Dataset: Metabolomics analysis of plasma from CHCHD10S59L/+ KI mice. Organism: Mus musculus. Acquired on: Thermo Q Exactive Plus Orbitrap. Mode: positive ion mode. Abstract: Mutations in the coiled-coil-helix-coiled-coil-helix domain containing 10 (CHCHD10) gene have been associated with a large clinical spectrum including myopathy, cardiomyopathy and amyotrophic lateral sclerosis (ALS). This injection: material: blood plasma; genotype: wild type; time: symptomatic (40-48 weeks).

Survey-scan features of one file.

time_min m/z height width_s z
3.03 111.045 5.0e5 7 -
3.03 156.102 4.2e5 8 -
3.03 327.192 3.4e5 4 -
3.03 130.062 2.7e5 4 -
3.04 61.041 1.4e6 5 -
3.04 202.108 1.0e6 4 -
3.05 152.035 3.4e5 7 -
3.05 116.062 5.8e5 4 -
3.06 74.097 1.4e6 2 -
3.06 238.194 7.6e5 2 -
3.06 117.070 5.0e5 2 -
3.06 229.272 3.4e5 9 -
3.06 661.915 2.7e5 4 -
3.06 106.087 1.6e6 1 -
3.06 213.160 9.6e5 7 -
3.06 104.071 3.5e5 46 -
3.06 182.985 2.6e5 3 -
3.07 238.004 1.2e6 3 -
3.07 332.241 2.5e5 5 -
3.07 197.129 1.3e6 8 -
3.07 240.000 4.1e5 3 -
3.07 367.224 3.4e5 4 -
3.07 237.811 2.9e5 6 -
3.07 271.166 2.7e5 3 -
3.08 106.087 1.6e6 2 -
3.08 116.062 6.3e5 3 -
3.08 137.096 5.5e5 8 -
3.08 70.066 5.0e5 36 -
3.08 275.192 3.7e5 8 -
3.08 126.128 2.9e5 6 -
3.08 135.085 2.6e5 29 -
3.08 151.116 1.0e6 2 -
3.08 150.059 7.8e5 2 -
3.08 150.128 5.8e5 36 -
3.08 740.746 2.8e5 2 -
3.09 181.060 2.1e6 9 -
3.09 61.041 1.5e6 2 -
3.09 155.126 1.0e6 7 -
3.09 128.062 4.7e5 4 -
3.09 430.253 3.1e5 10 -
3.09 153.070 2.8e5 7 -
3.09 337.213 2.6e5 2 -
3.09 152.026 1.2e6 9 -
3.09 165.047 6.5e5 9 -
3.09 139.123 4.6e5 2 -
3.09 129.070 3.5e5 9 -
3.09 167.044 2.9e5 7 -
3.09 111.092 2.8e5 23 -
3.09 279.117 2.6e5 11 -
3.10 335.143 2.1e6 10 1
3.10 189.047 1.1e6 8 -
3.10 347.143 1.1e6 21 -
3.10 180.066 9.9e5 9 -
3.10 165.010 8.8e5 4 -
3.10 353.208 5.1e5 8 -
3.10 154.023 4.9e5 3 -
3.10 477.243 3.1e5 9 -
3.10 238.196 1.4e6 4 -
3.10 312.144 8.1e5 7 -
3.10 240.194 4.9e5 5 -
3.10 119.086 4.0e5 5 -
3.10 180.102 3.8e5 9 -
3.10 238.579 2.4e5 9 -
3.10 141.010 3.9e5 8 -
3.10 237.092 3.3e5 9 -
3.10 238.389 2.9e5 4 -
3.11 86.061 1.7e6 4 -
3.11 116.062 4.6e5 2 -
3.11 258.207 3.6e5 8 -
3.11 242.139 3.0e5 4 -
3.11 123.092 2.5e5 5 -
3.11 221.093 1.3e6 8 -
3.11 128.016 7.2e5 8 -
3.11 312.120 4.0e5 4 -
3.11 182.063 3.9e5 5 -
3.11 84.045 2.8e5 6 -
3.12 163.031 1.5e6 8 -
3.12 130.050 1.2e6 4 -
3.12 150.059 1.0e6 4 -
3.12 168.039 4.7e5 6 -
3.12 126.019 1.9e6 9 -
3.12 128.062 4.6e5 5 -
3.12 192.139 2.7e5 12 -
3.13 242.103 2.0e6 8 -
3.13 106.087 1.9e6 5 -
3.13 61.041 1.4e6 2 -
3.13 167.008 4.0e5 6 -
3.13 364.122 3.3e5 4 -
3.13 409.380 2.6e5 13 -
3.13 143.082 2.6e5 3 -
3.13 119.090 2.6e5 175 -
3.14 320.152 1.6e6 12 -
3.14 166.042 1.2e6 10 -
3.14 165.010 9.4e5 5 -
3.14 174.077 6.8e5 75 -
3.14 389.190 6.0e5 11 1
3.14 238.390 2.9e5 6 -
3.14 111.092 2.8e5 174 -
3.14 451.166 2.8e5 11 -
3.14 59.774 2.5e5 4 -
3.14 373.159 2.5e5 5 -
3.14 165.028 4.5e5 8 -
3.14 191.044 3.7e5 5 -
3.14 327.009 3.6e5 7 -
3.14 61.041 1.4e6 2 -
3.14 215.085 3.9e5 10 -
3.14 141.091 2.6e5 35 -
3.15 321.144 4.4e5 9 -
3.15 661.413 3.2e5 13 2
3.15 184.170 2.7e5 15 -
3.16 67.055 3.2e5 12 -
3.16 348.146 2.7e5 3 -
3.16 264.172 4.2e5 7 -
3.16 571.932 3.1e5 9 -
3.16 136.022 3.0e5 34 -
3.17 238.197 1.1e6 4 1
3.17 149.024 5.2e5 108 -
3.18 231.135 1.0e6 5 -
3.18 389.154 3.3e5 9 -
3.18 177.096 2.9e5 16 -
3.18 74.097 1.7e6 7 -
3.18 307.129 8.3e5 9 -
3.19 86.061 6.8e5 54 -
3.19 194.118 6.3e5 231 -
3.19 238.001 5.4e5 3 -
3.19 204.087 2.7e5 16 -
3.21 254.095 6.4e5 9 -
3.21 344.183 5.2e5 6 1
3.21 389.241 2.5e5 5 -
3.21 571.430 4.6e5 8 -
3.21 253.119 4.2e5 9 -
3.21 241.083 2.5e5 2 -
3.22 342.141 7.9e5 3 -
3.22 70.066 4.8e5 42 -
3.22 200.238 3.2e5 8 -
3.23 83.061 1.3e6 34 -
3.23 174.055 7.1e5 36 -
3.23 230.176 3.0e5 7 -
3.23 240.080 1.9e6 2 -
3.23 61.041 1.3e6 34 -
3.26 227.176 3.1e5 9 -
3.27 368.275 3.6e5 11 -
3.28 120.066 7.4e5 12 -
3.28 149.108 4.6e5 9 -
3.29 367.272 1.6e6 10 -
3.29 263.122 3.5e5 11 -
3.30 312.120 2.4e5 5 -
3.31 277.138 6.3e5 10 -
3.32 256.074 6.9e5 7 1
3.32 360.147 5.6e5 9 -
3.32 245.096 3.5e5 6 -
3.33 764.526 3.0e5 21 1
3.34 174.077 1.1e6 7 1
3.35 487.180 1.1e6 5 1
3.35 244.093 1.4e6 7 -
3.36 205.134 9.8e5 9 -
3.36 416.238 2.6e5 11 1
3.39 303.117 5.9e5 9 -
3.41 265.130 4.6e5 8 -
3.42 471.185 6.6e5 4 1
3.42 391.170 2.9e5 24 -
3.45 228.098 6.8e5 7 1
3.46 432.282 1.1e6 7 -
3.46 199.181 2.5e5 27 1
3.46 351.138 2.5e5 11 1
3.46 308.118 5.7e5 8 -
3.46 105.071 3.8e5 10 -
3.47 242.095 1.0e6 10 -
3.47 195.077 2.5e5 5 -
3.49 402.114 3.1e5 30 -
3.50 416.129 2.5e5 33 -
3.51 238.064 6.7e5 8 -
3.51 325.213 3.4e5 5 1
3.53 200.140 1.1e6 8 -
3.53 157.134 8.0e5 7 -
3.55 140.107 4.3e5 8 1
3.56 272.150 2.8e5 8 1
3.59 138.092 2.8e5 8 -
3.59 130.066 2.4e5 11 -
3.59 400.117 9.8e5 32 -
3.59 414.133 7.8e5 33 -
3.59 342.141 4.1e5 4 -
3.59 253.192 3.7e5 9 1
3.63 112.076 5.6e5 18 -
3.65 126.067 1.8e6 8 -
3.66 235.108 3.4e5 6 -
3.68 330.167 1.3e6 5 1
3.68 375.225 6.5e5 5 -
3.68 365.154 3.9e5 7 1
3.69 72.082 4.4e5 4 -
3.69 271.202 2.4e5 32 -
3.70 243.135 2.5e5 5 -
3.70 74.061 7.0e5 5 -
3.72 213.088 4.4e5 4 -
3.72 160.076 5.1e5 10 -
3.72 387.178 3.3e5 4 1
3.73 242.114 3.0e5 8 -
3.73 59.061 2.4e5 38 -
3.74 418.254 1.2e6 11 1
3.74 160.108 7.5e5 8 -
